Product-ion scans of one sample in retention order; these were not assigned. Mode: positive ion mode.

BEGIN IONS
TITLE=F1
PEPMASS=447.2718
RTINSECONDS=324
447.271 999
445.257 629
431.270 500
390.732 377
334.186 264
445.303 240
429.256 219
397.743 212
368.722 196
283.146 194
203.141 188
334.690 185
289.172 170
381.728 170
438.764 166
386.260 164
429.758 156
333.102 152
391.231 150
412.254 149
432.279 147
365.202 143
END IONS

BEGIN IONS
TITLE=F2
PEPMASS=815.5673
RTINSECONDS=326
355.261 999
373.271 906
374.274 222
371.257 163
356.263 162
389.265 124
407.279 111
335.233 61
353.247 58
365.133 58
372.259 51
337.249 47
429.263 45
355.330 44
159.113 38
354.242 37
179.105 37
391.274 36
337.108 32
357.272 31
271.167 28
410.214 28
END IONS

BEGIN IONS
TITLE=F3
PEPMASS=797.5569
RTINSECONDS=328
355.261 999
373.275 559
356.262 311
389.266 302
383.232 202
353.245 142
374.277 101
384.261 95
277.219 86
353.178 86
385.196 82
203.139 78
337.245 70
482.262 68
247.168 63
343.188 63
319.250 62
372.262 59
389.235 59
465.242 58
350.745 57
615.240 56
END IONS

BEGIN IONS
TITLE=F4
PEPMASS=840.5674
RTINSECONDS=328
431.273 999
432.279 336
449.283 169
430.263 96
840.561 63
429.257 62
373.269 57
374.274 47
433.284 45
838.541 44
375.279 42
298.210 40
355.256 36
383.237 35
450.286 32
481.231 29
450.324 28
467.286 28
86.093 27
185.130 25
497.320 25
356.259 24
END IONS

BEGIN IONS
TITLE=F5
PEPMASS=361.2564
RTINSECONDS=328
105.029 999
163.072 447
106.033 142
275.201 97
159.115 72
293.211 69
139.104 60
160.113 59
149.092 59
151.113 52
265.215 48
294.219 46
85.062 45
121.100 44
143.081 43
133.093 40
324.285 39
135.115 36
189.013 36
163.115 35
95.083 35
173.147 34
END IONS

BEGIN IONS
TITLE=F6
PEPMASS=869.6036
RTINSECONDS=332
869.604 999
298.210 311
625.429 258
738.512 228
512.345 193
411.292 169
245.183 124
494.329 115
459.308 112
607.415 109
328.218 92
157.134 90
381.242 86
366.277 85
185.126 83
286.176 75
299.210 72
739.492 71
720.496 66
412.301 60
514.349 57
608.415 57
END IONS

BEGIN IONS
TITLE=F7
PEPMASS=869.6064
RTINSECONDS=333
869.607 999
298.209 553
625.425 264
494.332 252
607.416 225
411.296 200
512.341 160
185.125 114
399.260 113
328.222 110
245.182 105
299.214 103
626.433 95
738.505 94
459.318 89
495.333 77
381.245 71
412.295 69
383.302 67
608.424 66
310.212 62
513.354 59
END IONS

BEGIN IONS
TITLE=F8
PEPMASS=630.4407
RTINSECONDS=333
131.066 999
454.276 200
117.087 175
365.134 171
337.102 167
265.147 146
456.022 141
462.769 134
239.123 128
341.194 126
593.292 125
115.071 120
515.365 120
398.740 112
240.163 110
175.127 106
319.173 106
162.137 99
474.213 97
345.175 92
328.132 92
454.799 92
END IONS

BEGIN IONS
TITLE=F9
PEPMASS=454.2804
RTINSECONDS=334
397.734 999
341.197 565
454.283 549
356.265 355
355.263 289
398.240 264
374.733 234
337.107 155
445.274 138
432.275 136
388.734 130
341.712 129
398.736 128
375.233 127
332.187 126
296.175 125
374.267 121
318.197 119
273.179 117
357.267 113
389.217 105
387.077 97
END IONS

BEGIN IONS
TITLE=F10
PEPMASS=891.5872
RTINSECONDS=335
891.589 999
499.332 70
355.258 56
889.584 39
401.236 39
777.809 37
462.783 36
541.290 36
605.226 36
859.534 36
298.214 35
484.327 35
562.398 35
397.370 35
217.144 34
329.153 34
833.105 34
888.566 34
620.734 33
652.260 33
219.112 32
610.985 31
END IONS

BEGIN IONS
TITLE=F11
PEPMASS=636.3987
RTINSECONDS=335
636.397 999
563.375 322
337.099 110
564.382 73
565.381 70
365.127 45
338.109 37
357.152 35
397.733 34
447.060 32
216.135 30
431.262 29
347.112 29
417.332 29
348.153 28
472.991 28
319.163 27
307.092 27
633.407 27
296.964 26
437.248 26
323.145 26
END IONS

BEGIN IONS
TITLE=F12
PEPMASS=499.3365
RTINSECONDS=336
499.339 999
497.323 158
149.057 145
124.076 123
162.049 111
249.090 108
208.054 94
256.174 91
254.064 88
213.109 79
432.241 77
321.990 77
480.297 76
144.096 75
329.057 74
163.112 72
213.157 71
461.192 71
399.247 69
173.094 68
188.116 68
434.327 68
END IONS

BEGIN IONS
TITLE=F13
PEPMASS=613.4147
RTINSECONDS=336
313.149 999
325.151 365
202.079 251
131.068 99
208.058 95
146.058 87
162.052 85
314.154 82
366.133 69
367.151 69
491.244 69
326.150 65
365.136 60
387.737 57
190.049 53
334.161 52
261.184 50
303.170 48
490.216 44
384.184 44
431.188 44
124.073 43
END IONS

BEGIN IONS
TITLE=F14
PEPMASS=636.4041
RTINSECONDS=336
636.401 999
563.373 606
564.379 147
365.132 72
337.102 63
319.181 59
323.170 52
366.160 51
620.268 46
353.140 46
295.190 45
371.239 42
409.181 42
278.198 39
335.138 39
529.335 39
519.216 39
215.022 37
281.132 37
456.709 37
449.247 36
557.233 36
END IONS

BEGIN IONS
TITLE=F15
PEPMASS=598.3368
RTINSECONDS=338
180.098 999
303.167 216
181.103 161
304.170 58
470.264 37
345.178 32
305.183 28
162.051 28
182.103 25
471.267 20
124.070 17
208.058 13
125.071 11
246.108 10
END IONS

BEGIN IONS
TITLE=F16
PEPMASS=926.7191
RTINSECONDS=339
926.720 999
617.328 651
923.012 259
618.338 172
922.016 99
325.148 66
633.294 66
924.024 55
142.932 49
924.704 42
619.339 40
535.239 40
615.314 39
313.158 38
536.229 38
732.971 32
528.291 29
401.241 28
357.277 28
315.168 27
177.124 26
614.462 26
END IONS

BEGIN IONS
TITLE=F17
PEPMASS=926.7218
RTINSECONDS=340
926.723 999
615.318 451
617.328 446
923.017 364
616.317 170
924.023 127
633.296 108
922.009 106
618.323 99
413.272 72
619.341 71
313.150 66
147.112 53
325.155 46
922.949 44
770.919 40
545.346 40
924.719 40
533.350 38
295.066 37
589.211 37
483.341 36
END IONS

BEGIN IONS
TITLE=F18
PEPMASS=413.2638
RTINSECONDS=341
413.267 999
364.318 111
145.096 74
133.098 72
147.112 68
355.204 66
121.097 64
286.139 58
337.206 52
411.266 51
111.039 51
365.322 49
138.096 47
271.029 45
148.123 43
235.167 42
251.141 41
129.062 40
282.226 40
333.244 38
155.085 38
122.101 37
END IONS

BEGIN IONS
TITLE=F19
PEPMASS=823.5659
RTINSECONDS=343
823.561 999
284.195 500
540.384 247
639.442 238
185.127 231
397.277 199
285.198 167
510.248 166
640.449 122
337.099 118
268.163 115
296.189 112
369.288 103
752.527 101
480.313 101
494.328 101
593.399 98
381.253 96
298.209 89
427.289 89
365.138 79
481.327 75
END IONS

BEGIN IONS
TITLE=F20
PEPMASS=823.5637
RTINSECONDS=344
823.564 999
284.194 726
185.127 347
397.279 304
540.370 280
510.250 272
821.517 149
593.397 140
639.443 120
409.276 120
298.205 117
429.269 116
381.253 109
431.259 106
640.439 106
480.313 103
526.358 98
296.198 96
752.536 88
197.123 86
427.301 80
541.379 70
END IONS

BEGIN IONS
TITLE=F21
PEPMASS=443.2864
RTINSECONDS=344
443.289 999
441.283 129
161.130 77
80.053 75
132.086 72
159.117 72
147.115 71
237.170 66
213.159 62
429.232 59
288.214 57
281.148 56
176.070 56
354.246 56
357.273 55
369.281 55
221.148 55
264.092 54
123.035 54
179.053 54
194.074 54
216.076 54
END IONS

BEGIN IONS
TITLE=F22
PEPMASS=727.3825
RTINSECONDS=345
337.102 999
338.105 181
339.213 107
443.287 33
337.230 30
413.264 26
339.109 24
358.277 20
357.276 20
149.053 19
727.372 19
337.194 17
327.271 15
335.215 15
340.211 14
223.153 14
277.215 13
429.260 13
303.172 13
367.200 13
133.082 12
369.268 12
END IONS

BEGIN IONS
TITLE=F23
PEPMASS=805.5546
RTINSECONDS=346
413.264 999
415.280 310
414.268 238
416.283 71
803.530 24
358.279 15
357.281 15
411.244 14
337.101 12
END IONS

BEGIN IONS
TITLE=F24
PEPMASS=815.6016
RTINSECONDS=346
357.276 999
369.279 846
387.287 804
373.272 418
358.279 403
337.252 355
391.279 319
355.258 249
374.276 211
375.285 210
370.278 182
413.262 163
388.288 151
337.101 141
415.282 103
423.197 92
357.223 91
159.107 89
372.257 85
243.206 83
618.918 79
359.283 78
END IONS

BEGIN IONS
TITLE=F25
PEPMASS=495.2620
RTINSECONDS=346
431.244 999
465.252 999
449.257 885
413.234 812
467.273 540
466.247 318
450.262 315
395.221 304
429.234 230
414.233 203
451.262 175
468.267 146
432.239 138
448.247 136
447.235 127
493.314 125
399.264 117
475.299 116
433.287 111
434.283 111
435.283 111
268.001 108
END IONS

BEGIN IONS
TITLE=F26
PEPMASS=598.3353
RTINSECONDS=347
180.099 999
162.051 641
208.057 377
190.046 257
303.172 223
337.102 150
181.103 146
163.053 112
310.269 107
304.167 101
209.064 100
124.070 88
353.247 59
93.064 54
394.315 52
369.213 46
126.086 46
355.260 45
337.247 45
127.035 41
126.071 39
263.136 39
END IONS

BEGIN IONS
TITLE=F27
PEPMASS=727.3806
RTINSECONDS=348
337.103 999
413.259 142
338.107 127
365.137 77
445.230 62
215.187 53
369.255 49
381.224 48
513.239 46
357.280 46
132.100 41
603.293 40
709.141 39
415.269 38
452.241 37
607.828 37
269.327 37
336.189 35
416.839 35
180.102 35
339.214 35
528.774 34
END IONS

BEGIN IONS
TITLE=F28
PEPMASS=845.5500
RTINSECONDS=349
845.547 999
131.065 154
337.116 135
469.052 101
142.934 95
419.188 95
454.158 90
289.180 84
299.140 83
265.038 82
373.274 82
315.220 81
325.235 81
628.398 81
782.307 80
788.442 79
355.267 78
149.079 77
413.257 76
495.233 76
444.234 75
531.027 75
END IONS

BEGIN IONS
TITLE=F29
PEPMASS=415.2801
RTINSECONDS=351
415.282 999
413.267 199
147.113 165
371.215 134
107.080 118
118.084 114
354.202 114
225.155 112
398.271 105
149.134 98
151.079 95
357.279 94
161.130 92
139.086 89
194.053 82
263.173 80
349.076 77
204.052 77
245.184 75
121.101 74
163.143 72
324.193 72
END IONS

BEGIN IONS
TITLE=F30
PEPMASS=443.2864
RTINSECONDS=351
443.287 999
227.058 101
235.105 89
157.098 63
186.134 52
116.093 51
85.025 49
231.166 47
371.198 46
389.173 45
201.162 43
327.097 43
255.199 42
263.181 42
135.113 41
167.142 38
126.096 37
175.109 37
95.082 36
153.094 36
368.251 36
437.299 36
END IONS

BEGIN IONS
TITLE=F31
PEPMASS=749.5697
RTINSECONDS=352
357.277 999
358.278 355
371.207 261
354.199 173
353.198 166
359.214 122
357.174 82
355.235 82
359.281 81
437.184 76
372.208 71
175.143 49
293.244 47
375.179 45
247.080 44
161.126 44
435.195 43
435.220 42
223.162 40
121.095 38
263.200 37
437.263 36
END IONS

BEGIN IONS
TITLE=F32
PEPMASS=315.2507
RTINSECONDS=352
149.056 999
105.029 792
95.081 301
109.097 208
93.064 127
135.114 125
107.079 123
91.049 122
105.065 109
81.064 92
119.082 85
122.100 79
120.085 57
111.076 55
121.097 55
150.058 55
77.034 54
133.096 54
149.127 52
134.069 47
82.077 47
161.058 45
END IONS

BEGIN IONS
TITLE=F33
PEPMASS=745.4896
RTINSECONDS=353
371.209 999
353.198 985
357.281 256
354.199 180
357.167 113
355.202 92
372.211 88
415.280 87
355.235 68
181.116 67
87.041 60
369.179 57
352.216 54
373.217 54
370.279 52
424.317 52
168.203 51
214.063 51
417.356 51
303.174 49
365.140 49
411.254 49
END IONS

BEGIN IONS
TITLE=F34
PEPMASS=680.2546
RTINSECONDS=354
365.134 999
337.102 440
366.138 240
338.106 129
367.143 46
337.233 30
337.194 26
367.241 16
339.106 12
369.258 12
365.232 10
END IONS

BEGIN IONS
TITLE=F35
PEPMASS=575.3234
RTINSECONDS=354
271.179 999
299.169 376
116.067 218
272.183 205
365.132 205
337.102 180
172.110 168
300.174 162
229.152 151
413.261 134
206.095 133
158.103 128
319.195 97
347.178 94
215.170 88
379.184 88
320.184 87
120.075 85
418.287 85
419.265 83
412.257 82
436.283 81
END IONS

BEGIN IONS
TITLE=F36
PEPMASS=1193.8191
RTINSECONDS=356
413.263 999
803.540 923
804.542 499
414.267 237
805.544 136
431.273 62
803.444 42
415.272 35
806.543 21
804.460 17
605.391 16
432.280 13
805.442 10
END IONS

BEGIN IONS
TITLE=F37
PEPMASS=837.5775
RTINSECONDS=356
837.577 999
298.212 269
284.195 240
391.283 140
653.466 140
373.272 124
185.126 115
411.292 101
397.277 100
445.273 98
540.374 80
803.527 70
355.260 65
398.282 63
554.395 62
299.213 57
445.239 57
310.216 55
441.301 53
444.273 53
654.462 50
766.550 48
END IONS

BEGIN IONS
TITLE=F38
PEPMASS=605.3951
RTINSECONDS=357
410.257 999
605.393 797
401.252 431
410.757 391
355.261 292
373.270 184
337.101 184
356.262 170
401.759 148
309.256 145
411.260 126
387.189 83
392.236 75
357.288 70
365.129 70
391.278 69
374.280 66
392.282 59
392.747 58
310.256 56
337.250 53
596.379 52
END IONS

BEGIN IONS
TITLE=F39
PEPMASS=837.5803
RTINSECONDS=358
837.580 999
284.194 365
653.458 213
185.125 182
298.209 160
397.279 139
480.318 130
554.389 104
441.306 93
310.213 76
654.460 74
593.399 60
285.196 58
369.284 56
381.250 52
540.377 51
411.290 40
328.223 39
427.289 36
296.195 36
565.409 35
239.173 33
END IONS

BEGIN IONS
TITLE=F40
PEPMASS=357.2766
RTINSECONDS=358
105.029 999
163.073 623
135.113 422
145.096 262
159.115 205
309.254 198
107.082 195
95.081 184
201.161 184
105.070 176
184.107 174
121.096 158
133.099 156
207.132 141
147.112 133
173.063 128
175.144 127
149.127 118
143.078 115
187.145 113
197.124 111
201.129 110
END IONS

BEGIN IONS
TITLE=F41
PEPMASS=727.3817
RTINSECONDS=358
337.103 999
338.110 262
337.234 156
335.218 123
339.113 79
338.236 66
725.390 54
413.265 52
724.386 50
365.139 42
680.368 33
355.265 29
149.062 27
373.269 27
190.126 25
247.172 25
356.243 24
681.380 24
333.194 24
485.097 22
410.222 20
448.280 20
END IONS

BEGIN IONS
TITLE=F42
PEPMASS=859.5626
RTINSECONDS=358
859.562 999
391.283 43
467.296 36
825.522 32
471.237 28
855.570 23
337.106 23
413.264 23
469.287 22
469.244 22
857.601 21
447.332 21
392.287 21
353.259 20
287.079 19
374.267 19
408.786 18
494.156 18
375.042 18
366.142 17
523.298 17
693.213 17
END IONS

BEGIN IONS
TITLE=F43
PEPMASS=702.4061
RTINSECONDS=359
333.179 999
334.183 254
474.258 141
287.177 90
229.152 58
116.068 48
163.078 46
587.343 40
361.180 39
365.132 35
588.350 33
297.158 32
446.257 32
288.182 31
243.151 26
315.163 23
475.258 22
335.186 22
215.143 21
447.270 21
413.267 21
199.175 20
END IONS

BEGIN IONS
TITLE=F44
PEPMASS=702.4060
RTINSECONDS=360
333.178 999
334.184 197
474.259 122
163.072 113
587.342 84
446.262 79
365.133 61
287.175 60
588.336 52
229.154 50
337.108 39
230.162 30
361.171 27
343.151 24
475.265 23
373.258 23
315.159 22
700.366 22
573.276 22
243.143 21
407.056 21
699.360 21
END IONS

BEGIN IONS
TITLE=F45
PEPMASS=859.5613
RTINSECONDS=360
859.562 999
373.270 51
763.416 31
413.263 27
414.272 27
270.196 27
380.284 26
739.835 25
483.305 25
522.821 25
543.254 24
562.708 24
205.087 22
601.360 22
561.274 22
142.933 21
301.151 21
593.283 21
472.238 21
622.250 20
309.250 20
779.712 20
END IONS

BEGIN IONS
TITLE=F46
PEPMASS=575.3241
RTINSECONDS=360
271.177 999
299.172 529
319.182 339
337.100 152
272.183 145
206.099 108
320.183 95
412.255 91
116.065 88
158.092 87
229.150 72
365.130 63
172.111 58
300.187 55
86.092 51
413.260 51
124.107 49
573.374 43
347.175 41
392.748 38
397.721 37
575.329 35
END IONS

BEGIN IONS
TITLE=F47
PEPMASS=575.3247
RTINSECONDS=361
271.178 999
299.174 483
319.181 306
272.181 240
206.095 147
412.255 130
172.111 121
116.066 120
337.099 115
300.180 98
347.174 75
158.091 73
229.152 55
365.130 49
348.184 46
400.236 43
413.264 36
366.138 36
514.193 36
230.158 34
167.061 33
355.263 33
END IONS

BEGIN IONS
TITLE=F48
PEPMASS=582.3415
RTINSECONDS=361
146.055 999
174.051 458
192.061 388
337.109 336
338.108 297
162.053 284
208.054 189
147.058 183
135.113 130
245.154 97
267.112 91
371.246 89
402.756 87
508.801 80
135.077 77
404.210 75
579.362 75
565.421 74
220.079 73
446.240 73
133.106 72
173.126 72
END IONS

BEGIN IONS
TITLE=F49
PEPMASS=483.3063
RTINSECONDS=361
228.042 999
483.305 630
445.223 339
256.039 248
274.048 208
427.212 186
463.237 142
435.247 134
149.091 133
189.119 130
446.228 130
325.290 117
326.093 113
448.259 112
434.224 111
337.104 108
447.242 100
165.099 99
91.051 96
410.203 94
464.231 87
151.102 85
END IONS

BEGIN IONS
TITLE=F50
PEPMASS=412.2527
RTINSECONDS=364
119.082 999
412.253 436
135.073 90
200.146 86
263.189 81
175.146 76
259.125 75
107.074 71
215.145 71
119.106 71
201.151 67
393.215 67
265.126 64
190.117 63
145.096 62
310.277 62
133.097 62
197.129 61
396.343 59
268.181 58
155.124 58
161.129 56
END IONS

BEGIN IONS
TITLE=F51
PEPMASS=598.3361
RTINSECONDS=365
162.052 999
208.057 668
190.047 494
355.261 440
356.264 100
146.056 94
209.060 68
163.055 67
337.253 50
245.151 43
191.049 41
145.099 25
199.145 21
213.160 20
201.161 18
357.264 18
227.178 16
209.130 16
247.171 16
273.183 16
138.052 15
254.199 15
END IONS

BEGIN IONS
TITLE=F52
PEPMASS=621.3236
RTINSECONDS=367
230.039 999
413.263 350
621.320 320
414.266 136
431.274 90
231.045 89
337.096 46
365.132 41
248.046 40
232.049 32
95.081 30
305.203 30
356.265 26
318.252 22
393.198 20
433.276 20
337.149 19
145.092 19
277.219 17
307.151 17
163.055 17
281.141 17
END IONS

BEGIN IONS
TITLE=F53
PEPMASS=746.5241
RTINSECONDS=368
131.066 999
437.190 235
117.087 219
746.526 205
247.150 186
119.081 170
337.101 144
115.068 122
415.208 117
343.155 105
355.271 98
430.254 90
475.282 89
333.092 81
162.057 78
689.940 77
305.197 74
219.149 72
179.142 68
171.099 68
466.121 67
263.139 65
END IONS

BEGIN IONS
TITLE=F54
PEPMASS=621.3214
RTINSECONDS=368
230.039 999
621.323 278
413.263 270
231.040 64
414.261 59
337.102 53
431.276 48
307.148 36
338.104 25
309.118 23
356.265 20
465.251 17
534.272 16
337.280 15
355.262 15
415.267 15
562.103 15
179.111 14
232.040 13
190.048 13
192.057 13
605.288 13
END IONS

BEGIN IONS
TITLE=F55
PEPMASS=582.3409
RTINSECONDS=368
146.056 999
174.051 471
192.062 388
355.261 148
337.097 108
147.060 106
162.052 66
208.057 47
190.046 43
128.047 42
193.066 39
337.256 34
267.112 33
159.114 31
174.134 30
241.191 29
175.049 27
215.179 27
273.173 26
399.017 26
582.337 25
267.159 24
END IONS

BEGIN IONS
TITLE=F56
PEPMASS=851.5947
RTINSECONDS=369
851.592 999
298.211 567
411.294 218
667.471 186
554.387 143
494.331 129
310.206 122
185.124 118
668.478 113
299.210 110
441.306 86
607.416 74
383.302 64
199.178 58
227.171 45
555.394 44
469.309 42
311.209 40
86.092 39
381.243 39
412.296 39
423.302 38
END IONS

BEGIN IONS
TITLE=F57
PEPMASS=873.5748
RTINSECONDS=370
873.575 999
871.566 78
870.568 57
411.293 41
784.454 39
488.297 38
617.297 33
869.558 33
406.204 32
162.044 32
298.208 32
564.400 30
485.064 30
531.184 29
423.297 28
467.324 28
185.129 27
524.215 27
387.292 27
431.243 27
500.345 27
410.221 26
END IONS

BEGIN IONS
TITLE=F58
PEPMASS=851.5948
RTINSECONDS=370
851.594 999
298.210 527
554.391 161
411.296 154
667.476 148
185.124 124
441.306 114
494.332 102
310.213 94
381.248 89
299.213 85
86.091 73
227.173 73
607.421 72
668.475 72
383.300 66
555.393 58
423.295 55
780.561 47
625.423 35
412.297 34
720.498 33
END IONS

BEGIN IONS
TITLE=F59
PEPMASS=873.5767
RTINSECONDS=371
873.578 999
871.567 47
563.178 30
591.172 30
204.093 28
573.365 27
519.208 27
437.190 26
319.183 26
696.183 24
692.227 24
640.145 23
202.117 23
686.428 22
534.272 22
639.347 22
201.118 22
211.115 22
451.243 22
638.200 22
533.219 21
869.562 21
END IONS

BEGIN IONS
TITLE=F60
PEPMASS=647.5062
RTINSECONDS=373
337.102 999
279.230 347
149.056 159
297.243 97
280.229 87
261.220 51
338.101 37
243.208 35
95.081 28
109.098 21
123.115 20
150.060 17
281.232 16
357.269 15
365.133 14
121.097 14
298.245 14
315.245 13
145.096 13
105.068 12
163.143 12
201.161 11
END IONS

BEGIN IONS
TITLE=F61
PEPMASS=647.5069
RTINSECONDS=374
337.102 999
279.229 301
149.056 233
280.234 80
297.241 74
261.219 74
338.108 40
335.212 30
175.144 30
150.060 27
357.285 21
95.081 18
243.204 17
298.244 16
453.262 15
159.115 14
467.257 14
187.149 14
123.118 14
131.081 13
179.138 12
107.077 12
END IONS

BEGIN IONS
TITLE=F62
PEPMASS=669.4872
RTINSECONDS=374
669.489 999
337.099 118
338.104 58
667.452 50
357.271 41
215.178 41
358.299 41
440.213 41
279.195 40
466.227 39
161.058 38
263.201 37
345.262 34
133.094 34
529.008 33
281.135 32
431.238 32
393.397 31
406.323 31
538.357 31
574.337 31
161.133 30
END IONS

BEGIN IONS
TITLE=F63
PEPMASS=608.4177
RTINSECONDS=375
357.276 999
358.280 264
608.419 200
412.271 102
449.254 71
467.263 71
599.414 52
421.279 52
339.266 43
412.772 42
431.247 40
359.277 40
221.150 38
394.258 37
403.268 33
394.762 32
599.915 31
450.260 30
375.287 30
337.105 28
421.778 26
590.409 25
END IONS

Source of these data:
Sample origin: Mus musculus
Instrument: maXis
This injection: strain: C57BL/6NHsd; material: feces
Dataset: Letrozole Treated Mice Fecal Metabolome
